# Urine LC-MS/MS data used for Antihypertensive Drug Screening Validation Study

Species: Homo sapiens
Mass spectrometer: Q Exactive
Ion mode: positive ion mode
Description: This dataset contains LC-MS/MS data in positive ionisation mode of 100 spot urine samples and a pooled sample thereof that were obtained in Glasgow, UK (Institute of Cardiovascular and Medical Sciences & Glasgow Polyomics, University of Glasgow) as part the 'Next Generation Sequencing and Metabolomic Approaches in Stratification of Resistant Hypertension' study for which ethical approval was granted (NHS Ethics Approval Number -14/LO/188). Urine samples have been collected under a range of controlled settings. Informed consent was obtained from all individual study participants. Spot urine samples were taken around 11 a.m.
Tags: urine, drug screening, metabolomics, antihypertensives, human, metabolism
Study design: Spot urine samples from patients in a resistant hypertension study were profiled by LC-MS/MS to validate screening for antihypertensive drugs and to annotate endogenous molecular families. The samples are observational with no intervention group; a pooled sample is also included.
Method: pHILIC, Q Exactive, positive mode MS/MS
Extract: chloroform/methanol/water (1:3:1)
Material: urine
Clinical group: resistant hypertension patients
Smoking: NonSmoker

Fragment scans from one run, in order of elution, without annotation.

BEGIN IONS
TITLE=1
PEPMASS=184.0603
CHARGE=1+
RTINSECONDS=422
109.0287 100
53.0390 13
109.0643 11
89.0420 10
81.0696 9
166.0869 8
61.0109 5
138.0553 5
138.0907 4
79.0539 4
END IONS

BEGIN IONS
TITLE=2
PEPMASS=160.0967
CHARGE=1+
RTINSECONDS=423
142.0867 100
98.0603 99
160.0969 49
70.0651 34
69.0337 29
86.0598 25
98.0962 18
124.0763 15
96.0812 8
100.0756 7
END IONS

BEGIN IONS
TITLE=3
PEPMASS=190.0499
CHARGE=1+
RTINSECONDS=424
162.0551 100
190.0487 47
116.0498 28
89.0382 17
81.0337 11
120.0804 3
134.0595 3
END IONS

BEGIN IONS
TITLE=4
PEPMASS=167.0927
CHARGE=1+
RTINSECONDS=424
81.0447 100
167.0927 61
139.0981 34
122.0715 30
54.0343 11
121.0761 8
150.0549 3
149.0713 3
80.0491 3
86.0596 2
END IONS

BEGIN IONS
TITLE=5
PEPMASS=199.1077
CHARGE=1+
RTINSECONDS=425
199.1073 100
100.0756 84
109.0765 49
121.0762 40
163.0874 39
135.0918 36
181.0967 31
133.0758 20
108.0679 12
125.0707 12
END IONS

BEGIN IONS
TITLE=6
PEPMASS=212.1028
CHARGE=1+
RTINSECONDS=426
124.0865 100
166.0972 42
58.0655 35
109.0762 26
72.0810 26
123.0106 25
83.0606 24
70.0649 20
170.0920 17
90.0912 15
END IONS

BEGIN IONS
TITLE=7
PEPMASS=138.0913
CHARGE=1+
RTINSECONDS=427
138.0909 100
96.0443 51
110.0597 30
123.0676 25
94.0651 5
93.0572 4
68.0496 3
82.0652 2
120.0440 1
65.0386 1
END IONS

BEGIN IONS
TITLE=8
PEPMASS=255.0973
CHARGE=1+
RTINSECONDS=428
84.0444 100
130.0500 85
81.0335 46
109.0287 37
126.0551 14
53.0389 11
84.0808 11
56.0498 9
150.0910 8
213.1220 4
END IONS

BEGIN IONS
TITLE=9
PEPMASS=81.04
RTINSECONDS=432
54.0343 100
53.9977 41
53.0389 3
57.0876 3
END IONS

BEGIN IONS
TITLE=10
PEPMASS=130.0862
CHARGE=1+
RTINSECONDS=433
112.0756 100
130.0865 56
84.0810 53
58.0655 18
67.0544 11
84.0444 9
73.0282 9
56.0497 6
94.0649 5
88.0392 4
END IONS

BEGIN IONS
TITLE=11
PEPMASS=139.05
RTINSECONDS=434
121.0394 100
93.0445 43
66.0341 9
139.0501 6
111.0553 3
111.0630 2
END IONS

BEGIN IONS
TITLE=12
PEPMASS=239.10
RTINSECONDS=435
191.8782 100
64.9275 77
239.0996 56
193.1323 37
214.8942 36
215.9000 32
192.8806 21
194.0418 18
173.8681 6
165.1392 5
END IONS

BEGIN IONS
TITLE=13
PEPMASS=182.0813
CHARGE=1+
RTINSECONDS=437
136.0753 100
164.0711 99
182.0803 59
118.0651 40
126.0555 28
80.0491 18
139.1233 16
96.0443 10
108.0442 10
91.0543 9
END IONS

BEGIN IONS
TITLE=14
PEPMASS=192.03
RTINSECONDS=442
151.0621 100
110.0345 26
164.0714 8
134.0595 7
94.0407 7
146.0602 7
112.8665 6
END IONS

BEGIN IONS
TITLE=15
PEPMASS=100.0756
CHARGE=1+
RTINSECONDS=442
100.0755 100
83.0730 15
82.0652 10
56.0498 7
55.0548 7
68.0497 6
67.0419 3
58.0290 3
72.0445 3
67.0544 2
END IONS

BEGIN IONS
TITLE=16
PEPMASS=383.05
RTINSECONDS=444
214.0097 100
193.1350 12
313.1786 10
165.1392 10
207.0661 5
82.0653 3
166.9801 2
END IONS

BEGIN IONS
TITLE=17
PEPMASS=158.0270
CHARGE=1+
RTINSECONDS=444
158.0266 100
113.0294 54
112.0217 21
98.0602 5
140.0161 4
70.9948 4
85.0109 4
112.0757 3
140.0696 2
86.0187 1
END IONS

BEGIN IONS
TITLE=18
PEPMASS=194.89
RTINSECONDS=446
120.0440 100
92.0497 35
65.0387 17
END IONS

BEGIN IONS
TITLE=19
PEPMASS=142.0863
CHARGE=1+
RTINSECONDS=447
142.0865 100
68.0497 80
96.0809 60
100.0754 14
56.0497 5
81.0336 4
114.0552 4
END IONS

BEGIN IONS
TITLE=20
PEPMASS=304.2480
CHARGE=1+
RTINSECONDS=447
111.1173 100
69.0699 73
130.0653 17
55.0547 14
199.1681 11
53.0026 5
85.0285 4
83.0858 3
END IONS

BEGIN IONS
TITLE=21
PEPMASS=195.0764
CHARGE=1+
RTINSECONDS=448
120.0440 100
92.0497 33
65.0387 18
END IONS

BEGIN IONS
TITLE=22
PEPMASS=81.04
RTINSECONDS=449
54.0343 100
53.9977 35
END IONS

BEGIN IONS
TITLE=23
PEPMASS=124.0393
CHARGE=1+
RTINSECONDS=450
95.0126 100
96.0443 37
124.0395 11
80.0491 4
83.0599 3
68.0496 3
END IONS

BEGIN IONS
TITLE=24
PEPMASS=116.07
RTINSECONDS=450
116.0710 100
98.0602 53
55.0183 47
70.0650 47
55.0547 19
57.0336 11
71.0492 11
72.0804 7
73.0839 6
56.0497 4
END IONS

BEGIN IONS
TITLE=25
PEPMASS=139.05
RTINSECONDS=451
121.0393 100
93.0444 38
66.0341 10
139.0492 8
111.0553 6
56.9651 4
END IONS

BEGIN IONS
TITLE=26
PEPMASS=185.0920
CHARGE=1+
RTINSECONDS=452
137.0713 100
185.0927 93
121.0762 83
149.0710 73
167.0823 58
108.0677 49
95.0600 49
107.0603 31
93.0444 29
126.0916 14
END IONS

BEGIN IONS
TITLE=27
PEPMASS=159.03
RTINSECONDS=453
159.0300 100
114.0334 45
113.0240 15
113.0783 7
62.9293 4
99.0633 3
141.0194 3
98.0592 2
100.0754 2
69.0334 2
END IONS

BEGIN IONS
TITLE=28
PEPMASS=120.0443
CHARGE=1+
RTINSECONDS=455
92.0497 100
65.0388 70
120.0441 65
110.0608 4
END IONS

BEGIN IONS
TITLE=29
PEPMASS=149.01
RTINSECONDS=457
125.9977 100
62.9294 44
149.0126 20
73.0643 12
59.0493 4
121.9667 4
81.9969 2
END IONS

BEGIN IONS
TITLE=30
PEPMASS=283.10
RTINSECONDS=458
151.0621 100
110.0344 22
137.0455 18
82.0399 4
94.0398 4
152.0321 3
55.0295 3
END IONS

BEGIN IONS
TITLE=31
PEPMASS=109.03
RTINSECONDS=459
62.9901 100
65.0059 51
109.0321 28
91.0214 7
102.8930 6
END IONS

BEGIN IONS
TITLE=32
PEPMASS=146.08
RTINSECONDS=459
62.9293 100
121.9665 46
122.9695 38
128.0712 9
86.0603 7
100.0755 5
72.0444 5
103.9552 4
84.0810 3
100.0393 2
END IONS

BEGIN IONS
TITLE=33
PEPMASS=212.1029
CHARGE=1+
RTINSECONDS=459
124.0865 100
109.0762 25
166.0971 23
83.0606 22
170.0922 21
58.0655 16
72.0809 11
123.0106 11
194.0933 11
96.0682 10
END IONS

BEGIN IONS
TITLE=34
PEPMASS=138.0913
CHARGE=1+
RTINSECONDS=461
138.0909 100
110.0598 61
93.0573 56
120.0442 17
80.0493 8
92.0498 7
94.0649 5
123.0677 5
65.0387 5
82.0652 4
END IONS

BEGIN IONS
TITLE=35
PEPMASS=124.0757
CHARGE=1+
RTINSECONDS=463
124.0762 100
96.0443 89
68.0498 7
80.0491 3
95.0126 3
END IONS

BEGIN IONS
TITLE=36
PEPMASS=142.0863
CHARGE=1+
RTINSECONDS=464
142.0865 100
68.0498 87
96.0810 72
100.0755 8
56.0498 5
114.0553 3
82.0652 2
END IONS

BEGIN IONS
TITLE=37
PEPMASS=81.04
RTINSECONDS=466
54.0343 100
53.9978 38
60.0218 2
END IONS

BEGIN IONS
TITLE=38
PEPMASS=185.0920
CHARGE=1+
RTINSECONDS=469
185.0928 100
149.0712 97
121.0760 76
167.0821 72
107.0604 70
119.0608 44
111.0554 38
95.0600 37
131.0608 24
123.0545 18
END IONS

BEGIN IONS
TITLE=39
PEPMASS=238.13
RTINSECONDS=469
191.8783 100
214.8947 54
64.9275 50
117.0547 12
173.8676 7
196.8850 2
END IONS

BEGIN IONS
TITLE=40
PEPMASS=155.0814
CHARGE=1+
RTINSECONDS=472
95.0601 100
137.0714 61
155.0817 22
109.0763 14
68.0497 8
114.0913 4
54.0342 3
114.0668 3
69.0449 2
END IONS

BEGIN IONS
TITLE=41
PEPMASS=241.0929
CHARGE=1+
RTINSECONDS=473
128.0452 100
110.0345 21
67.0180 21
127.0613 14
171.1135 9
125.1077 9
55.0295 7
57.0337 6
136.0499 3
53.0027 2
END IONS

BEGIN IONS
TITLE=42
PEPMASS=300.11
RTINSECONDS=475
124.0762 100
162.0215 18
109.0525 17
116.0168 4
68.0496 3
130.0502 3
96.0443 3
99.0437 3
END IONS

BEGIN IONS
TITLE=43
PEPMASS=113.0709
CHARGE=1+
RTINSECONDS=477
95.0601 100
113.0704 33
68.0496 19
70.0655 9
96.0638 8
96.0809 6
82.0526 3
END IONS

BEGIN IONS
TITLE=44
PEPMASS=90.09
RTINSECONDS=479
72.0811 100
90.0912 53
70.0649 10
END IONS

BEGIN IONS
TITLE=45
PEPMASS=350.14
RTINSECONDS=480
129.0541 100
131.0687 23
130.0651 20
141.0178 5
57.0336 3
322.0466 3
131.0333 3
99.9786 3
131.1686 2
85.1171 2
END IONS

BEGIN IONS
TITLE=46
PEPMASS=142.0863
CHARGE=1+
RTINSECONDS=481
100.0755 100
142.0865 33
68.0498 26
96.0810 23
56.0499 11
82.0654 4
END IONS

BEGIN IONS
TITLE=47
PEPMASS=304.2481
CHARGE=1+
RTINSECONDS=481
111.1165 100
69.0701 78
130.0656 68
199.1689 12
55.0544 12
84.0444 6
103.0547 5
53.0023 4
263.0768 4
147.0768 4
END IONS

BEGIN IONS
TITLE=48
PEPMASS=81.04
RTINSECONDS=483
54.0343 100
53.9977 32
END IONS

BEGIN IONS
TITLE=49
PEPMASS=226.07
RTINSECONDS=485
151.0395 100
108.0208 16
150.1018 12
65.0387 11
208.0986 7
67.0544 5
55.0183 2
END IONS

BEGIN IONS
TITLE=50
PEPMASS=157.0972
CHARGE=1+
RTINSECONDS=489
81.0448 100
139.0858 90
116.0710 65
157.0980 51
83.0601 37
95.0600 26
98.0601 24
70.0650 20
82.0527 20
121.0760 12
END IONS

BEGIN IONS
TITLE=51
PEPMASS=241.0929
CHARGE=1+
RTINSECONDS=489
128.0451 100
110.0346 29
67.0181 24
171.1135 12
125.1077 10
127.0614 7
57.0336 4
55.0295 4
53.0026 3
58.0651 3
END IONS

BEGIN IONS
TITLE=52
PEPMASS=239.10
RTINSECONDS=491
239.0991 100
191.8779 100
64.9275 65
214.8948 34
215.8994 30
192.8831 22
193.1349 21
151.0853 17
152.0676 5
173.8703 5
END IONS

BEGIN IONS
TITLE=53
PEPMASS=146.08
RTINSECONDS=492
86.0603 100
62.9293 23
121.9665 12
122.9694 10
87.0441 5
69.0334 5
84.0808 3
146.0814 3
END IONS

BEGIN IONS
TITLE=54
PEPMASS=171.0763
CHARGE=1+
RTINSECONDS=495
96.0685 100
171.0753 95
125.0706 94
97.0758 33
95.0601 32
125.1076 32
81.0448 15
68.0498 5
57.0573 3
84.0802 3
END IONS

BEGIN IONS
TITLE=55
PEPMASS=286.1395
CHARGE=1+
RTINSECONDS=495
95.0601 100
154.0973 94
112.0869 20
136.0872 9
286.1380 8
68.0497 6
END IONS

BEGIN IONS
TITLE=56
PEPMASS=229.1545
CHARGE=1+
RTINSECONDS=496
229.1532 100
70.0651 76
142.0865 32
58.0652 13
96.0809 8
60.0809 3
68.0496 3
108.0442 2
188.0664 2
173.0080 2
END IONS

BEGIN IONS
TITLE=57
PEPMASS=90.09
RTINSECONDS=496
72.0811 100
90.0912 56
70.0649 12
END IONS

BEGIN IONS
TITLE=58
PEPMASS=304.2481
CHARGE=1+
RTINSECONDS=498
111.1164 100
69.0700 73
55.0544 13
199.1682 11
53.0025 5
END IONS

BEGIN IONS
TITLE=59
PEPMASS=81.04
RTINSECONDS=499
54.0343 100
53.9978 33
END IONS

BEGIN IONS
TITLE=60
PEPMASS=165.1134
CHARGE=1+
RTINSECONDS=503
107.0605 100
124.0868 59
148.0868 54
66.0340 34
59.0496 32
165.1130 26
83.0492 20
55.0547 10
83.0607 8
101.0598 8
END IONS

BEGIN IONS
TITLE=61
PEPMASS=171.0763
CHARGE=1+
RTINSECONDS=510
171.0753 100
96.0685 93
125.0706 56
95.0602 43
97.0758 20
125.1075 8
81.0446 6
68.0498 6
END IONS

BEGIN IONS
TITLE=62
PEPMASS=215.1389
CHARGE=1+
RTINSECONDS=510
72.0810 100
70.0649 14
215.1391 14
END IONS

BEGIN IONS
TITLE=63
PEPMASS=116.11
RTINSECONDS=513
116.1067 100
98.0961 92
99.1046 61
84.0810 23
70.0649 3
END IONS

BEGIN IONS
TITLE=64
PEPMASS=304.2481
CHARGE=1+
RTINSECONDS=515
111.1164 100
69.0700 73
199.1683 12
55.0544 10
53.0028 5
83.0858 3
END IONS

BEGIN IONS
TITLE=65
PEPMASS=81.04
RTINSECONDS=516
54.0343 100
53.9977 32
END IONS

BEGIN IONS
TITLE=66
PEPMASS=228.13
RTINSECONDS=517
114.0667 100
115.0695 81
115.0624 12
86.0710 3
210.1118 2
END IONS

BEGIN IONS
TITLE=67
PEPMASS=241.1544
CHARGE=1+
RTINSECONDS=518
241.1531 100
58.0656 30
84.0810 14
70.0650 6
196.0964 4
128.1071 4
98.0960 2
125.1076 1
144.1012 1
71.0491 1
END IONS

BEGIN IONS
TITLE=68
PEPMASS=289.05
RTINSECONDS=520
193.9979 100
289.0470 65
62.9293 50
217.0131 19
122.9617 18
123.9818 12
112.0510 3
114.0668 3
165.9898 2
166.0040 2
END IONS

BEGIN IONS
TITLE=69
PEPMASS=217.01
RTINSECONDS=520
193.9982 100
62.9294 43
217.0135 20
122.9616 15
123.9816 6
130.0656 5
112.0498 4
70.0655 3
175.9878 3
END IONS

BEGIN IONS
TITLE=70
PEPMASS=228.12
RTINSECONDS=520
114.0657 100
115.0694 79
115.0624 14
86.0710 4
END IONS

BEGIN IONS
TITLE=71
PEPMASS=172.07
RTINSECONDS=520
97.0717 100
126.0742 66
96.0639 43
96.0683 39
98.0792 21
95.0600 19
97.0657 16
125.0703 12
126.1103 7
107.9506 6
END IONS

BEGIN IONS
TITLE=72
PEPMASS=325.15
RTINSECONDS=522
189.8797 100
278.8127 88
187.8830 54
301.8317 37
62.9295 34
212.0957 33
64.9276 18
212.8978 9
210.9002 6
171.8689 5
END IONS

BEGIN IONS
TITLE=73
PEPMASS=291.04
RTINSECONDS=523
195.9967 100
291.0432 58
64.9274 47
124.9593 15
219.0132 12
125.9802 9
112.0509 4
111.9644 3
246.0976 3
177.9865 3
END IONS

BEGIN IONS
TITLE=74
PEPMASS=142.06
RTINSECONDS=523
96.0636 100
97.0718 26
95.0600 22
96.0576 13
69.0531 5
68.0497 4
82.0285 4
97.0656 4
124.0591 3
54.0342 3
END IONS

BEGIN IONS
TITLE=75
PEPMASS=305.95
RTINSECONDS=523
193.9980 100
282.9290 94
62.9294 51
187.8828 40
305.9467 17
122.9616 17
217.0138 13
123.9818 8
210.8997 5
112.0509 3
END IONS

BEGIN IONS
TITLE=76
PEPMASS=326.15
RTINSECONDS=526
194.1031 100
124.0500 19
189.8822 15
167.0556 13
213.0982 7
212.0956 6
278.8121 6
62.9293 5
187.8826 5
114.0666 5
END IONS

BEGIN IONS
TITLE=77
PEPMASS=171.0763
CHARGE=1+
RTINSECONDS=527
171.0752 100
96.0685 93
125.0706 50
95.0602 40
97.0758 17
125.1076 12
81.0446 5
68.0496 5
END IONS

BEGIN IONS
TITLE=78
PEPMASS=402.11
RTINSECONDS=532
289.0473 100
193.9977 85
62.9293 38
122.9615 12
217.0136 10
123.9815 8
175.9877 5
112.0509 4
151.9769 2
END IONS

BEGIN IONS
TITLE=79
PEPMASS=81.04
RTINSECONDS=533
54.0343 100
53.9978 37
END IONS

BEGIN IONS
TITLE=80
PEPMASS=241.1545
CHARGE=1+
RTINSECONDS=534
241.1532 100
58.0652 34
84.0810 14
70.0650 6
196.0952 5
128.1070 3
98.0960 2
144.1029 2
168.1010 1
END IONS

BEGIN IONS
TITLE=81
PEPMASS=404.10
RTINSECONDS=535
291.0433 100
195.9969 80
64.9275 38
124.9592 16
219.0135 11
125.9802 6
112.0510 6
177.9865 6
193.9982 4
62.9288 2
END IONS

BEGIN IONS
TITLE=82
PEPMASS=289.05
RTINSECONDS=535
193.9983 100
289.0479 50
62.9295 43
122.9617 18
123.9819 9
217.0138 8
112.0500 7
151.9768 4
175.9862 4
166.0046 4
END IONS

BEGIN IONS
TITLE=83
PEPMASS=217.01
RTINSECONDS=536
193.9982 100
62.9295 42
217.0137 14
122.9616 13
123.9819 7
112.0500 4
166.0043 2
175.9878 2
121.9654 2
END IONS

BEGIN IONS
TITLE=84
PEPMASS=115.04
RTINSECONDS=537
87.0749 100
86.0709 32
87.0687 17
END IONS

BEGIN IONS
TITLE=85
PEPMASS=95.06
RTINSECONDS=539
53.9978 100
54.0343 61
95.0601 27
74.9507 2
82.9753 2
END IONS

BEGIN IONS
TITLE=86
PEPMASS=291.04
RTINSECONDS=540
195.9971 100
291.0437 51
64.9275 50
124.9593 19
219.0137 13
125.9803 10
112.0500 6
177.9852 5
111.9646 4
168.0023 3
END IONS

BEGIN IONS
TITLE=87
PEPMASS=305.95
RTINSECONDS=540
282.9286 100
193.9979 100
62.9293 58
187.8826 40
122.9614 17
305.9470 13
217.0137 12
123.9817 10
264.9178 6
112.0509 5
END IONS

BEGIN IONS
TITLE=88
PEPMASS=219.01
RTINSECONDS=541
195.9971 100
64.9274 49
219.0134 21
124.9591 15
125.9802 8
112.0509 4
177.9858 4
168.0013 4
71.0605 3
153.9742 2
END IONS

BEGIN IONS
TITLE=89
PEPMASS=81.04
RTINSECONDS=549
54.0343 100
53.9978 37
79.0804 3
63.0473 3
END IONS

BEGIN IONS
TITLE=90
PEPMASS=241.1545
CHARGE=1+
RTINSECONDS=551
241.1531 100
58.0652 29
84.0810 14
70.0651 6
196.0966 5
128.1069 3
98.0960 1
168.1009 1
171.1113 1
81.0336 1
END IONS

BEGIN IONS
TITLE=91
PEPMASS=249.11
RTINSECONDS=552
114.0668 100
136.0482 61
224.1274 19
212.0956 8
212.8980 7
210.8996 6
121.9665 5
233.9151 5
229.1558 5
235.9110 5
END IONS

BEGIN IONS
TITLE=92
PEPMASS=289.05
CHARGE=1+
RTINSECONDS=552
193.9981 100
289.0477 73
62.9294 43
114.0657 33
122.9615 19
123.9819 12
217.0129 12
112.0498 6
175.9877 5
151.9769 5
END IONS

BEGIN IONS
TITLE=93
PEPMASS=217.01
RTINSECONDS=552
193.9980 100
62.9294 44
217.0137 17
122.9614 15
123.9819 8
112.0507 5
175.9877 3
END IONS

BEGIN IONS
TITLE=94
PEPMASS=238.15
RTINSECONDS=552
191.8782 100
214.8946 50
64.9275 49
193.1324 16
173.8678 5
121.0764 3
108.0676 3
109.0765 3
84.0809 3
196.8849 3
END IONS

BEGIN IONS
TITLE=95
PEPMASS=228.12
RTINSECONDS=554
114.0656 100
115.0694 75
115.0623 14
110.0718 13
182.0925 4
83.0599 3
156.0777 3
86.0709 3
87.0741 2
END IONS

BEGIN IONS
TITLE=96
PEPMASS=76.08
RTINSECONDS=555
58.0655 100
59.0734 57
END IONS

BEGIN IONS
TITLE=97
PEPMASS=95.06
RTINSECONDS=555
95.0601 100
53.9978 94
54.0343 54
68.0496 20
END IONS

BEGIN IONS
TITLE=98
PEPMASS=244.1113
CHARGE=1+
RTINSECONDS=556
126.0244 100
141.0477 92
200.1204 47
99.0138 24
60.0809 16
244.1104 12
125.0174 5
193.9982 5
114.0657 4
82.0525 3
END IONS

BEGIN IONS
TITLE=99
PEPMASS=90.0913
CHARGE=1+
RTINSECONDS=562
72.0805 100
90.0912 57
70.0649 11
END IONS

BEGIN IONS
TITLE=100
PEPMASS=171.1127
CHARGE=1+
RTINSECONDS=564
125.1077 100
171.1134 77
84.0445 15
57.0575 10
108.0806 9
84.0810 8
130.0503 7
72.0446 5
81.0447 3
89.0707 3
END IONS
